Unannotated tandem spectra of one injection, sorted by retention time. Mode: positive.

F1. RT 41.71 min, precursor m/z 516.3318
strong (>30%): 102.0730
medium (5-30%): 119.0880 355.2010 327.3430 326.9390 415.1880 85.0270 127.1240
weak (<5%): 132.9720 90.0340

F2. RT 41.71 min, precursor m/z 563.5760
strong (>30%): 237.2501 80.9740 97.1311 219.2271 135.1741 82.9831 111.0680 109.0871 71.0860 85.0320

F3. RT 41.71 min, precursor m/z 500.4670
strong (>30%): 74.0821
medium (5-30%): 203.1280 102.1230
weak (<5%): 58.9581 56.0641 382.1611 357.1580

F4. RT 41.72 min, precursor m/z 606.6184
strong (>30%): 571.5580
medium (5-30%): 300.2870 346.2570 347.4250 83.0000 95.0430 266.2991 109.0690 237.0841 97.0960

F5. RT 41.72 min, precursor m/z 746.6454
strong (>30%): 184.0070 74.0770
medium (5-30%): 286.2650 86.0840
weak (<5%): 605.6041 623.8810 184.8770 369.2350 499.8470 514.9190

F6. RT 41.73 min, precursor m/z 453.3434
strong (>30%): 435.3460 209.2390 210.1061
medium (5-30%): 336.1931 226.0640 94.9841 111.1500 71.0480 189.0410 228.1691

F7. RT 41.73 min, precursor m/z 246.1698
strong (>30%): 115.0850 246.1720 68.9561
medium (5-30%): 161.9450 97.0281 73.1031 217.9361 113.9650 146.9341 83.0420

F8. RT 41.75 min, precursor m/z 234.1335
strong (>30%): 173.0460 217.1241 155.0750 111.0561
medium (5-30%): 44.9000 199.0990 82.9930 101.0930 129.0350 56.9880

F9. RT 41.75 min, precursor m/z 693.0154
strong (>30%): 370.3940 369.4571 549.8870
medium (5-30%): 522.8370 508.0040 465.9641 382.7460 424.6900 582.1130 397.7461

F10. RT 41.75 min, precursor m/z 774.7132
strong (>30%): 184.0741 314.3420 102.1070
medium (5-30%): 509.9271 425.8640 467.7591 541.8990 513.8130 714.9780 604.9580

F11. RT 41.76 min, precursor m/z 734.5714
strong (>30%): 184.0450
medium (5-30%): 185.0661
weak (<5%): 485.7401 368.3541 611.5080 539.8710 325.0171

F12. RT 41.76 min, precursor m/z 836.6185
strong (>30%): 184.0401 654.7030 778.6310
medium (5-30%): 86.0231 185.0050 313.2190
weak (<5%): 550.5880 580.5500 779.3190 653.5630

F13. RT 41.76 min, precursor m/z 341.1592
strong (>30%): 72.9761 91.0540 99.0451 324.9731
medium (5-30%): 56.9370 54.9241 71.0370 84.9890 95.0540 75.0540

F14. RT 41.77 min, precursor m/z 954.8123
strong (>30%): 102.0960
medium (5-30%): 100.0601 85.1170
weak (<5%): 626.4771 867.8240 354.1761 775.0050 777.6921 718.5280 237.2630

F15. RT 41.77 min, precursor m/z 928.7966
strong (>30%): 628.5630 607.5681 264.2170 204.1370 81.0240 340.3020 110.1310 203.1060 627.7190 880.7200

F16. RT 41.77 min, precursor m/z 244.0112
strong (>30%): 83.0650
medium (5-30%): 159.9640 216.0610 170.0350 226.0230 114.0680 163.1461 112.0451 162.0560
weak (<5%): 121.1180

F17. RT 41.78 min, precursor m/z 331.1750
strong (>30%): 98.9901
medium (5-30%): 229.0680 81.0421 57.0491 148.9790 270.8190 54.9150 95.0771 117.0570 90.9920

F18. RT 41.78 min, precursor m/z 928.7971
strong (>30%): 647.5500 625.6140
medium (5-30%): 603.6210 339.3160 327.2030 95.0430 673.6351
weak (<5%): 648.0850 93.0520 265.1420

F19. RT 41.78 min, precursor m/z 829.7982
strong (>30%): 572.5950 571.6250
medium (5-30%): 524.5140 525.5640 570.5601 95.0360 523.5070 225.1720 184.0800
weak (<5%): 109.1110

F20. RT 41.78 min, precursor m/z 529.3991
strong (>30%): 184.0331 102.1251 511.3940
medium (5-30%): 103.0910 86.0670
weak (<5%): 512.0090 283.3130 225.1901 257.9420 346.3541

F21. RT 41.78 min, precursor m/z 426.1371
strong (>30%): 355.9741 383.7220 270.9810 101.0910 229.0301
medium (5-30%): 356.7151 369.7880 100.1070 57.0290 87.9710

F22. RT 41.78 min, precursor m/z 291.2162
strong (>30%): 56.9660 120.9911 273.1701 59.0030 81.0130
medium (5-30%): 135.1190 196.9291 109.1061 245.1641 123.0920

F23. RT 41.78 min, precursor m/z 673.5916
strong (>30%): 184.1660 549.9781 221.0181 329.1060 507.8661 438.8921 465.3940 285.1140 201.0040 299.2991

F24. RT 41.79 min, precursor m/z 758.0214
strong (>30%): 184.0531
medium (5-30%): 299.0120 552.9730 359.0070 510.7780 356.7220 429.1230 384.9360 468.7550 426.7540

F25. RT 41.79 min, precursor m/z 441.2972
strong (>30%): 98.9990 352.1120
medium (5-30%): 158.9920
weak (<5%): 181.1030 109.0800 265.2100 247.1700 69.0710 341.3161 101.9910

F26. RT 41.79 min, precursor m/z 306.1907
strong (>30%): 99.0630
medium (5-30%): 88.0970 73.0351 56.9760 246.0360 171.0461 164.0050 85.0670 243.1550 165.0351

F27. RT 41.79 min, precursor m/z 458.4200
strong (>30%): 127.0910 203.1131 308.3630 180.9721 109.1330
medium (5-30%): 199.1140 102.0610 153.0960 358.8641 113.0010

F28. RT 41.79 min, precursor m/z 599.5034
strong (>30%): 314.3190 313.2910 95.1320 81.1100
medium (5-30%): 91.0110 133.0440 119.0530 203.1800 109.0311 93.0680

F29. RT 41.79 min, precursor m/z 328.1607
strong (>30%): 239.0540 221.1010
medium (5-30%): 225.1280 99.0471 57.0140 224.7780 72.9351 234.0690
weak (<5%): 153.9591 230.2591

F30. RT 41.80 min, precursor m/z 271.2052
strong (>30%): 229.0240 142.0820 88.0660 56.9741 109.0310 99.0461 54.9431 146.9721 71.0340 69.0240

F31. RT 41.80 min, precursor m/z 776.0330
strong (>30%): 510.9370 468.9290 542.9360 426.8070 384.7530 715.9800 514.8251 578.9711 606.0081 483.9100

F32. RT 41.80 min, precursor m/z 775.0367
strong (>30%): 509.9791 467.8190 715.0101 513.8621 425.8230 315.3840 577.9091 541.9740 383.8100 604.9841

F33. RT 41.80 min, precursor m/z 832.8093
strong (>30%): 572.6000 573.5740 571.6250 525.5350
medium (5-30%): 526.4680 524.5660 649.5710 184.0560 570.6321 95.0831

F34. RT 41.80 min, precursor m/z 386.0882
strong (>30%): 357.8170 226.0530 225.0231
medium (5-30%): 239.9090 222.0210 239.1220 300.0600 91.0270 221.1541 73.0260

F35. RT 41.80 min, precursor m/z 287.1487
strong (>30%): 99.0790 68.9960 111.1370
medium (5-30%): 133.0381 57.0040 147.1500 175.0351 160.9561 83.1190 80.9930

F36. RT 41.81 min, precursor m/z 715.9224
strong (>30%): 426.8380 384.7491 510.9870 468.8500 578.9930 606.0850 514.7830 441.7360 542.8911
medium (5-30%): 591.9971

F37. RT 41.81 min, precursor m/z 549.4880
strong (>30%): 549.4800
medium (5-30%): 95.1060 81.0940 109.0800 83.0191 97.0620 71.0621 69.0061 123.1630 85.0421

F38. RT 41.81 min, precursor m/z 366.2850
strong (>30%): 56.8990 101.1060 58.9770 97.1190 83.0370 88.0170
medium (5-30%): 157.1040 349.2050 282.0331 95.0750

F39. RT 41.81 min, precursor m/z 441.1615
strong (>30%): 99.0111 371.7971 353.1460 357.6500
medium (5-30%): 58.9950 100.1030 399.8760 88.0431 389.2271 382.3870

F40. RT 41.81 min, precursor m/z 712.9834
strong (>30%): 465.7831 576.0220 508.0950 381.7780 423.7280 511.8441 507.7350 539.9030 353.6811 602.9481

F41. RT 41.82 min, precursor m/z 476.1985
strong (>30%): 142.0780 227.0351 372.1411 302.0380 202.0690 299.9920 301.1220 239.0760
medium (5-30%): 297.0291 240.9360

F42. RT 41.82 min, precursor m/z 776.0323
strong (>30%): 512.9130 544.8930 470.8770 581.0441 717.9730 516.8450 608.0860 428.7321 485.8210 386.7591

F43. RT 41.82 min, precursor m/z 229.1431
strong (>30%): 100.0090
medium (5-30%): 69.0751 114.1400 115.0350 88.0711 55.0591 95.0640 150.9840 82.9661 57.0020

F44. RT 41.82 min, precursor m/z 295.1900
strong (>30%): 225.0011
medium (5-30%): 91.0551 73.0270 227.0181 56.9901
weak (<5%): 221.2180 249.1100 133.0910 123.0650 83.0780

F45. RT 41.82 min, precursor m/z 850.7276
strong (>30%): 551.5690 550.5280 577.5350 576.5490 578.5840 579.5850 605.6390
medium (5-30%): 549.5760 604.5731 81.0380

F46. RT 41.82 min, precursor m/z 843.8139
strong (>30%): 184.0360 570.6130 313.1150
medium (5-30%): 716.6860 109.0781 783.6910 673.8821 571.4451 487.8660 107.0700

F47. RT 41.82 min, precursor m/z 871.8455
strong (>30%): 574.6190 600.5931 576.5651 549.4951 573.4930 95.0791 598.4900 626.6180
medium (5-30%): 184.0761 575.4740

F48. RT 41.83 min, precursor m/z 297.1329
strong (>30%): 227.0851 225.0290
medium (5-30%): 56.9591 91.0330 97.0680 72.9110 226.1120 281.0030 283.0790 83.0650

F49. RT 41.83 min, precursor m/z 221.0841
strong (>30%): 149.0130
medium (5-30%): 91.0490 93.0531 73.0000
weak (<5%): 121.0340 205.0901 74.9500 163.1141 56.9880 95.0690

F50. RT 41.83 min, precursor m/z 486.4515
strong (>30%): 59.9631
medium (5-30%): 102.0700 88.0620 373.7251 71.0020 123.1010 74.1090 169.1580 133.0260 465.2180

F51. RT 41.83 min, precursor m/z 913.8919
strong (>30%): 102.1190
weak (<5%): 570.4750 617.6390 148.8150 100.0320 570.8190 104.1350 618.4800 661.4110 571.5230

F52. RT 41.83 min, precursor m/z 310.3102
strong (>30%): 101.1100 59.0220
medium (5-30%): 56.9571 111.0350 97.0171 59.9710 83.0470 69.0680 233.1070 250.1100

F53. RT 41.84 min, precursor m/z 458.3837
strong (>30%): 308.3730 127.1231 203.0630 181.0491 152.9440 185.0440 88.0330
medium (5-30%): 199.1061 109.1270 311.1721

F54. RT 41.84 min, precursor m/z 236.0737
strong (>30%): 219.0311 140.9250 95.0570 56.9271
medium (5-30%): 180.0730 58.0140 179.0380 76.9700 104.0590 105.0560

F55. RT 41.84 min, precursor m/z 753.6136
strong (>30%): 184.0341
medium (5-30%): 185.0960 186.0710 570.6910
weak (<5%): 86.1100

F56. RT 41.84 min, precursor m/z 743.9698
strong (>30%): 538.8920 620.9740 511.8310 412.7831 496.8360 184.0960
medium (5-30%): 454.7231 525.9240 469.8370 384.7130

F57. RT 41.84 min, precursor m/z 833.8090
strong (>30%): 573.5910 572.6500 574.5601 591.5801 526.5231
medium (5-30%): 527.4850 525.5250 571.6570 184.0441 569.6141

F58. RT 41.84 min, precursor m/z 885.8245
strong (>30%): 74.0051 590.5460
medium (5-30%): 588.5080 589.6160 602.4861 600.5620 74.9331 571.6130 95.0720 97.0830

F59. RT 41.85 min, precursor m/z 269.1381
strong (>30%): 100.0350 99.0650 56.9370
medium (5-30%): 70.9410 81.1041 83.0610 168.1141 109.0770 58.0130 95.1030

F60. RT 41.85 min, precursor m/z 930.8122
strong (>30%): 930.8190
medium (5-30%): 100.0820 648.6360 118.1121 639.7760
weak (<5%): 625.3851 102.0260 577.4570 95.0110 75.8861

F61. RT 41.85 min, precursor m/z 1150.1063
strong (>30%): 338.3450 570.4390 570.8000
medium (5-30%): 523.4681 321.2310 695.6111 835.8370 184.0460 562.4180 121.0440

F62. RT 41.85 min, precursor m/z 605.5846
strong (>30%): 605.5790
medium (5-30%): 299.2850 346.3540 570.5350 95.0560 265.2160 109.0950 97.0120 81.1060 69.0030

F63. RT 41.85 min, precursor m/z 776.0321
strong (>30%): 513.8580 470.7680 471.9510 545.8310 718.8810 356.9411 582.1910 402.7960 518.1250 497.9550

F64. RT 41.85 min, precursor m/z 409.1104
strong (>30%): 271.0780 228.9790 349.2641
medium (5-30%): 354.6991 97.0640 100.9850 135.1121 86.0781 285.0690 168.0740

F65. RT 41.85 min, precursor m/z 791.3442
strong (>30%): 184.0640
medium (5-30%): 315.3350 314.3871 775.5740
weak (<5%): 775.2070 185.0650 450.1871 125.0451 121.0260 496.6860

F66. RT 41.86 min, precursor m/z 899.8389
strong (>30%): 578.5820 88.0950 577.5830 600.5621 626.5360
medium (5-30%): 602.5551 203.2220 95.0810 599.5731 339.2961

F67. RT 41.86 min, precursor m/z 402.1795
strong (>30%): 225.9980 99.0240 296.0681 225.1230 240.1140 300.0960 222.1010 239.0820 100.0460 221.0220

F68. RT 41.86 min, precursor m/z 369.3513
strong (>30%): 129.0721 147.0341 111.0551 101.0660 284.9370 91.0820
medium (5-30%): 357.7910 71.0160 72.9810 354.9630

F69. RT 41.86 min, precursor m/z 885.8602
strong (>30%): 74.0101
medium (5-30%): 602.5090 590.7780 588.5341 590.3781 600.4360 75.0141 592.4271 95.0731 587.3741

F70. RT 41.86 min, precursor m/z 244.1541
strong (>30%): 83.0680 54.9790
medium (5-30%): 72.9680 159.8920 216.0930 112.0111 188.1351
weak (<5%): 129.9780 57.0030 226.0161

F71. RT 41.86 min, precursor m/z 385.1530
strong (>30%): 227.1030 225.0101 223.0791 241.0130
medium (5-30%): 239.0091 301.1620 149.0200 226.0271 167.0190 91.0660

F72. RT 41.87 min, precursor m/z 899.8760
strong (>30%): 602.5681 601.5590 604.5831 88.0500 603.5681
medium (5-30%): 579.5521 95.0161 109.0210 80.9410 580.6990

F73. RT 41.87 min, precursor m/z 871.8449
strong (>30%): 576.5610 600.5240 552.5810 575.5620 599.5500
medium (5-30%): 95.1050 578.5130 81.0390 574.5770 313.2940

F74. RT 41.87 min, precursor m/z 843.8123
strong (>30%): 184.0380 185.1550 453.3141 94.9580 574.4761 228.0770 299.1190 572.6720 239.1000 355.2531

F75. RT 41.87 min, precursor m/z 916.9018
strong (>30%): 102.1391 103.1231
medium (5-30%): 279.2231 85.0671 601.4340 570.5840 86.1020 161.0221 74.0101 620.5790

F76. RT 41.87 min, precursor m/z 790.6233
strong (>30%): 184.0710
medium (5-30%): 185.0210 186.0780 86.0600
weak (<5%): 649.4800 731.4720

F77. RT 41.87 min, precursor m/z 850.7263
strong (>30%): 184.0291 579.5281 578.5520
medium (5-30%): 552.5861 553.4670 577.4550 551.5950 550.5460 581.5450 580.4970

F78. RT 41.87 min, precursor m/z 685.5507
strong (>30%): 570.5811
medium (5-30%): 685.5520 358.9450 571.0181 184.1420
weak (<5%): 135.1250 360.1490 239.0530 299.0700 69.0601

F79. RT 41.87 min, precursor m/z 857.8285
strong (>30%): 184.1180 676.5740 774.5651 586.3260 341.2580 577.1650 81.0500 470.4960 254.9301 526.3380

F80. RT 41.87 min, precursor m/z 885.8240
strong (>30%): 74.0360 264.2560
medium (5-30%): 95.0201 184.1300 848.7890 601.6920 586.7840 652.0580 236.2460 109.0281

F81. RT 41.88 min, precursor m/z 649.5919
strong (>30%): 264.2390 95.0480 81.1051 301.3270 262.2581 109.0520 631.6550 119.1520 265.1650 537.3450

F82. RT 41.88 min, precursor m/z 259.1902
strong (>30%): 147.0350 105.0830 119.1621 133.0680 111.0590 216.9631 107.0890 123.0930 161.1770 95.1070

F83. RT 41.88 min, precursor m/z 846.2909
strong (>30%): 239.1230 224.9601 575.4490 299.0811 573.4730 549.4370 183.9071 295.0961
medium (5-30%): 167.0821 286.3241

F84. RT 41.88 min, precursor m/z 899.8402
strong (>30%): 601.5910 603.5831
medium (5-30%): 95.0891 578.6041 579.6480 81.0340 265.2210 339.2451 123.1331 97.1230

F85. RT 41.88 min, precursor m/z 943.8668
strong (>30%): 132.1060 90.0480
medium (5-30%): 439.7350 314.3220 719.8310 131.0460 506.3531 897.9641 264.9770 823.5240

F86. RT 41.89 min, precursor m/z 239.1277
strong (>30%): 221.0990 91.0561 88.9990 44.9071 104.9950 56.9401 73.0060
medium (5-30%): 109.1430 162.9930 68.9831

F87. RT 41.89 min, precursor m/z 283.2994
strong (>30%): 142.0970 88.0810
medium (5-30%): 54.9600

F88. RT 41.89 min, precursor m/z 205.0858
strong (>30%): 149.9030 188.1460 146.0731 177.9681 148.8761 54.9820 124.0740 115.0650 119.0210 122.0190

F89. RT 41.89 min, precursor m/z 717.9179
strong (>30%): 513.0070 470.8180 386.6851 580.9300 184.0590 443.8030 370.4500 544.9130 523.8390 485.8080

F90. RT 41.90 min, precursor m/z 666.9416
strong (>30%): 369.3260
medium (5-30%): 542.8771 203.1400 624.8110 161.1000 473.6750 515.7200 215.2390 287.1260 368.9181

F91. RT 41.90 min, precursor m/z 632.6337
strong (>30%): 264.2791
medium (5-30%): 466.8160 383.0020 282.2650 354.7320 550.7590 614.6810 509.0050 551.1331
weak (<5%): 481.8921

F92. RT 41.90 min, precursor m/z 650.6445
strong (>30%): 264.3281 550.9270
medium (5-30%): 509.1020 466.6511 382.7460 424.8291 184.0721 508.7560 632.5580 481.6970

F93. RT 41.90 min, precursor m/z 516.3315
strong (>30%): 119.0210 355.2671 85.0160
medium (5-30%): 135.0440 327.2810 460.2810 380.1561 498.3330 404.2050 451.2000

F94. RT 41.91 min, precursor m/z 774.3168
strong (>30%): 510.9510 468.8710 384.8220 184.0580 578.9550 426.7990 542.9431 316.3370 606.1260 716.1490

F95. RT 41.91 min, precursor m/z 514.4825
strong (>30%): 356.8090 384.7750 100.0720
medium (5-30%): 426.6691 496.4911 255.1221 399.3680 357.1901 427.1010 458.4101

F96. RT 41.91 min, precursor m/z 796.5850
strong (>30%): 523.5260 551.5090
medium (5-30%): 184.0500 239.2381 95.0211 495.5420
weak (<5%): 211.1660 81.1131 97.0810 579.5570

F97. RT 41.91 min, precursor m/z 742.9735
strong (>30%): 619.8851 184.1091 510.9231 537.9380 495.9130 453.7160
medium (5-30%): 426.6610 468.9940 383.6681 468.1360

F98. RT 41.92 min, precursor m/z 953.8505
strong (>30%): 142.0421 203.0940
medium (5-30%): 604.4420 567.2941 341.3751 122.9700 431.0760 131.1520 90.9580 783.7050

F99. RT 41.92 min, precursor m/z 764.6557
strong (>30%): 142.0820
medium (5-30%): 184.0670 88.0680 623.5450 102.0810 194.8471 185.1040 493.2631
weak (<5%): 640.6191 203.1750

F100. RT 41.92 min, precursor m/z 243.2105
strong (>30%): 147.0450 161.0361 95.1131 135.1071 133.1320 109.1360 81.0311 105.1350 54.9211 149.0571

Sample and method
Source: Homo sapiens
Instrument: Orbitrap Eclipse
Material: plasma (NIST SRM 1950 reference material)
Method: MS/MS in quadrupole linear ion trap
Data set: Maximizing MS/MS Acquisition for Lipidomics Using Capillary Separation and Orbitrap Tribrid Mass Spectrometer
Keywords: lipidomics, nanoLC, tribrid instrument
MassIVE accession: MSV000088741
